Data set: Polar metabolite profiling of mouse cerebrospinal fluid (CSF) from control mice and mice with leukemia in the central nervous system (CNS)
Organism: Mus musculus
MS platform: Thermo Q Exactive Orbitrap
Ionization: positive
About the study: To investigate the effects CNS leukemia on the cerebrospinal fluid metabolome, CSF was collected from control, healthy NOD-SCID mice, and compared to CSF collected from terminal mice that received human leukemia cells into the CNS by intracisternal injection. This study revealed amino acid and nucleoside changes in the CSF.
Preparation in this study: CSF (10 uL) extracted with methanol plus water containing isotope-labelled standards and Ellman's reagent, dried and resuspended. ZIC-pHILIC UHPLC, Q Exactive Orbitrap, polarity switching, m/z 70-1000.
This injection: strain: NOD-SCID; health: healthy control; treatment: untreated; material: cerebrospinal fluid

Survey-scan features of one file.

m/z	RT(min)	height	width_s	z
463.105	9.07	3.5e5	16	-
316.064	9.07	3.1e5	14	-
160.181	9.07	2.9e5	14	-
191.139	9.10	9.2e5	16	-
182.081	9.10	3.5e5	14	-
257.065	9.13	9.8e5	11	-
165.051	9.13	4.0e5	6	-
427.273	9.13	3.4e5	22	-
147.068	9.15	2.1e6	16	-
146.092	9.15	1.8e6	13	-
147.063	9.15	6.8e5	21	-
329.133	9.15	6.0e5	13	-
345.221	9.15	5.7e5	17	-
130.086	9.15	5.2e5	48	-
230.102	9.15	4.7e5	46	-
211.107	9.15	4.2e5	46	-
145.170	9.15	3.5e5	8	-
210.196	9.15	3.5e5	6	-
327.120	9.15	3.4e5	14	-
249.086	9.15	3.3e5	16	-
402.594	9.15	2.8e5	16	-
147.030	9.18	1.8e6	16	-
337.549	9.18	1.5e6	24	-
130.042	9.18	1.4e6	19	-
130.011	9.18	1.4e6	16	-
284.076	9.18	1.1e6	16	-
154.097	9.18	1.0e6	22	-
266.065	9.18	6.9e5	13	-
433.276	9.18	6.2e5	25	-
234.076	9.18	5.2e5	16	-
233.113	9.18	5.2e5	41	-
99.092	9.18	4.5e5	14	-
233.092	9.18	3.8e5	37	-
111.044	9.21	2.4e6	30	-
345.078	9.21	1.1e6	22	-
315.114	9.21	6.3e5	10	-
210.123	9.21	3.1e5	32	-
229.118	9.23	1.3e6	54	-
270.096	9.23	5.8e5	40	-
109.076	9.23	4.5e5	46	-
